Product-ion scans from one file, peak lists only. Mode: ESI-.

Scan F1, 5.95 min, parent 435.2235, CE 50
(59.0117,5)  (193.1599,6)  (435.2238,100)

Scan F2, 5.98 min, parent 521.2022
(521.2027,100)

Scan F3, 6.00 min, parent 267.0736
(267.0718,100)

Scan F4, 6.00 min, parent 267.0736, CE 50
(71.0149,64)  (267.0750,100)

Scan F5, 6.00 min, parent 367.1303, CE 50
(134.0379,79)  (135.0452,35)  (149.0621,85)  (191.0807,25)  (217.0642,100)  (349.1259,22)  (367.1300,68)

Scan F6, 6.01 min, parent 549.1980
(549.1987,100)

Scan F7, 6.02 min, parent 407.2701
(407.2703,100)

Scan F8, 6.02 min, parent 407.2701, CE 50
(278.1898,4)  (407.2711,100)

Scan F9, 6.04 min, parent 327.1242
(327.1243,100)

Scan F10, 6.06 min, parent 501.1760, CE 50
(119.0355,68)  (501.1766,100)

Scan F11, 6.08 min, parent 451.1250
(451.1248,100)

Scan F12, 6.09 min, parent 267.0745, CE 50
(129.0613,25)  (267.0752,100)

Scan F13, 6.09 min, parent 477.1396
(473.1449,8)  (477.1410,100)

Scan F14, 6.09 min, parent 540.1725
(540.1722,100)

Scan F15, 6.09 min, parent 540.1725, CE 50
(540.1711,100)

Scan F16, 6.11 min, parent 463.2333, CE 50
(301.1796,8)  (463.2331,100)

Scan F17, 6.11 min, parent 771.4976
(771.4974,100)

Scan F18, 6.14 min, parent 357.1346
(357.1338,100)

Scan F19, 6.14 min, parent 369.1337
(369.1348,100)

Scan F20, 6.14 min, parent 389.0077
(387.0122,7)  (389.0085,100)

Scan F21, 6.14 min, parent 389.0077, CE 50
(100.9326,21)  (116.9286,100)  (169.9554,9)  (197.9501,17)  (238.9881,19)  (241.0088,11)  (265.0080,26)  (283.0211,52)  (311.0811,8)  (327.0039,36)  (327.0120,15)  (328.0090,18)  (345.0210,14)  (389.0110,18)

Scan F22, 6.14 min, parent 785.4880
(785.4884,100)

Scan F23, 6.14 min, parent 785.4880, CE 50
(298.2164,18)  (708.4568,33)  (726.4733,8)  (755.4786,48)  (756.4809,30)  (785.4937,100)

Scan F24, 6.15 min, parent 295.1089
(245.0932,2)  (295.1094,100)

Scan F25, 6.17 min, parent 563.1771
(563.1768,100)

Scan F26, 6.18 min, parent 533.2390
(533.2399,100)

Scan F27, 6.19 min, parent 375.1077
(301.1083,100)  (302.1115,22)  (303.1070,6)  (303.1162,6)

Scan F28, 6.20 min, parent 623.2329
(245.0931,7)  (289.0832,3)  (295.1095,100)  (296.1118,19)

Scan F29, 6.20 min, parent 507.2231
(507.2232,100)

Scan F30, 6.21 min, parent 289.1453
(289.1448,100)

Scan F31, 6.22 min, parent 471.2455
(295.1088,100)  (296.1114,19)  (309.0876,7)

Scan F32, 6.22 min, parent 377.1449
(375.1458,2)  (377.1452,100)

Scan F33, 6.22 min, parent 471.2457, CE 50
(441.2355,18)  (471.2452,100)

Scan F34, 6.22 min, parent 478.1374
(369.1662,6)  (371.1708,100)  (372.1737,20)  (373.1804,5)

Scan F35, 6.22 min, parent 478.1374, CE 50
(260.0931,62)  (288.0873,28)  (316.0830,100)  (317.0837,6)

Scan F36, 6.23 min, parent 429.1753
(429.1771,100)

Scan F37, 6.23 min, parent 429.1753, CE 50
(119.0355,21)  (205.1253,80)  (249.1126,100)  (289.1449,23)  (361.1636,20)  (429.1796,39)

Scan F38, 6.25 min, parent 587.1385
(315.0487,100)  (316.0521,20)  (317.0518,4)

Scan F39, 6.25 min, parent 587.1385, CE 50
(125.0250,5)  (293.0669,100)  (294.0701,14)

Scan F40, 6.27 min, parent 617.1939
(617.1974,100)

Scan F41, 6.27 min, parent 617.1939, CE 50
(159.0922,1)  (279.1132,38)  (280.1174,10)  (617.1985,100)

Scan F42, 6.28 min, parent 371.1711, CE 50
(195.1403,2)  (371.1719,100)

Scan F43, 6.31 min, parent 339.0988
(325.1195,100)  (326.1225,20)  (327.1253,4)

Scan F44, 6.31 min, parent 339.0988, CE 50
(41.9976,4)  (147.0345,7)  (159.0328,8)  (160.0424,5)  (161.0454,3)  (166.0497,7)  (172.0349,5)  (172.0399,6)  (173.0489,3)  (189.0676,73)  (190.0683,3)  (215.0455,3)  (324.0742,3)  (339.1004,100)

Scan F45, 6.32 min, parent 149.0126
(149.0124,100)

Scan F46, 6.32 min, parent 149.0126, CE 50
(121.0130,23)  (149.0116,100)

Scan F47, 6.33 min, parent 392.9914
(293.0670,100)  (294.0691,15)  (315.0481,9)

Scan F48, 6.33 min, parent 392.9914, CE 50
(100.9334,25)  (190.0292,5)  (247.0613,38)  (330.9912,100)  (331.9935,13)

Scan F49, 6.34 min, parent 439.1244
(439.1245,100)

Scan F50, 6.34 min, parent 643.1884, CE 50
(160.0163,12)  (175.0402,49)  (643.1885,100)

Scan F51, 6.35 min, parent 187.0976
(187.0976,100)

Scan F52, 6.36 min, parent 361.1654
(361.1655,100)

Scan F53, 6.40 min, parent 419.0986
(419.0976,100)

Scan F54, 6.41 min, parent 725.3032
(725.3026,100)

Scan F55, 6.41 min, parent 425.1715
(425.1710,100)

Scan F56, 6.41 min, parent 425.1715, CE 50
(96.9602,85)  (119.0502,78)  (134.0367,23)  (149.0605,26)  (275.1033,72)  (305.1145,100)  (425.1713,83)

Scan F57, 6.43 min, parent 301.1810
(301.1816,100)

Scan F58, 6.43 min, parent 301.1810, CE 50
(301.1810,100)

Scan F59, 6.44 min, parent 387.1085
(387.1081,100)

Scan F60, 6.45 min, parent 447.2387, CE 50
(59.0136,22)  (101.0240,56)  (113.0246,23)  (161.0456,100)  (447.2355,98)

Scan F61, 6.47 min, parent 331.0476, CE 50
(92.0267,9)  (135.0093,9)  (151.0061,4)  (176.0089,7)  (176.0145,20)  (177.0200,60)  (178.0235,11)  (216.0455,5)  (232.0385,24)  (299.0175,4)  (303.0484,4)  (315.0111,3)  (316.0227,39)  (331.0469,100)

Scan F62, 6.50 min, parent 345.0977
(345.0981,100)

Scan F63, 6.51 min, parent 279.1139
(279.1141,100)

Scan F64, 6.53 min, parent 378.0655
(378.0645,100)

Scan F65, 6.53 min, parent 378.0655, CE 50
(92.0496,5)  (136.0405,9)  (228.0493,7)  (256.0623,4)  (272.0388,100)  (273.0434,10)

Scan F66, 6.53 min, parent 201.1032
(201.1038,100)

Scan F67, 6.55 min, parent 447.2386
(447.2391,100)

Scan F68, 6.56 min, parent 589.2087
(491.2284,100)  (492.2312,29)

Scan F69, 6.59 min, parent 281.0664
(281.0657,100)

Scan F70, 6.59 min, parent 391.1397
(391.1398,100)

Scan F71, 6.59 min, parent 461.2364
(461.2391,100)

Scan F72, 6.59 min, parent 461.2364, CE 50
(44.9982,9)  (415.2331,100)  (416.2355,15)  (461.2377,18)

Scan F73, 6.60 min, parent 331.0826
(327.0865,4)  (331.0830,100)

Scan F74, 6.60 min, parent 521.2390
(521.2382,100)

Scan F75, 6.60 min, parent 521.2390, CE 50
(44.9975,64)  (521.2407,100)

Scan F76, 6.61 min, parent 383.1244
(383.1250,100)

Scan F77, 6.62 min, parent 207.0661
(207.0666,100)

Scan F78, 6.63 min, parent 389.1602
(389.1601,100)

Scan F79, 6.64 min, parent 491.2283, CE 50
(491.2276,100)

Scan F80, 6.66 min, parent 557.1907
(557.1875,100)

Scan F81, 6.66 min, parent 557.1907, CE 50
(57.0340,17)  (99.0442,13)  (101.0232,12)  (125.0243,10)  (311.1128,11)  (413.1461,100)  (414.1471,30)  (447.2402,52)  (448.2389,7)  (455.1519,13)  (455.1672,10)  (515.2277,66)  (516.2285,7)  (557.1868,99)

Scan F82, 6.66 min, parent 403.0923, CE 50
(96.9593,4)  (241.0022,5)  (323.1353,25)  (403.0909,100)

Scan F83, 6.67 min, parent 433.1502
(433.1509,100)

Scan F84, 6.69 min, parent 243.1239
(243.1245,100)

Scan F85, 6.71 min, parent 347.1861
(345.1824,12)  (347.1861,100)

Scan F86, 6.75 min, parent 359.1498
(359.1498,100)

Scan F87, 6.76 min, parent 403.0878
(321.1246,100)  (322.1277,23)  (335.1042,7)  (343.2138,6)  (403.0861,5)

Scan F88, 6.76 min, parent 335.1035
(321.1245,100)  (322.1276,21)  (323.1322,3)

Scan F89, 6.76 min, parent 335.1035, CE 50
(119.0502,9)  (132.0449,6)  (144.0436,8)  (145.0318,9)  (146.0259,7)  (147.0311,9)  (159.0318,8)  (160.0413,25)  (162.0560,15)  (172.0379,12)  (174.0555,8)  (189.0669,81)  (190.0711,18)  (335.1033,100)

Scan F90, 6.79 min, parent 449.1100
(449.1089,100)

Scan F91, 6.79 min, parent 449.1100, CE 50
(203.0709,4)  (240.0786,8)  (255.1026,13)  (257.0815,15)  (272.1062,100)  (273.1084,10)  (285.1124,6)  (287.1285,34)  (302.1180,8)  (317.1404,17)  (361.1290,77)  (362.1338,10)  (405.1192,41)  (406.1216,4)
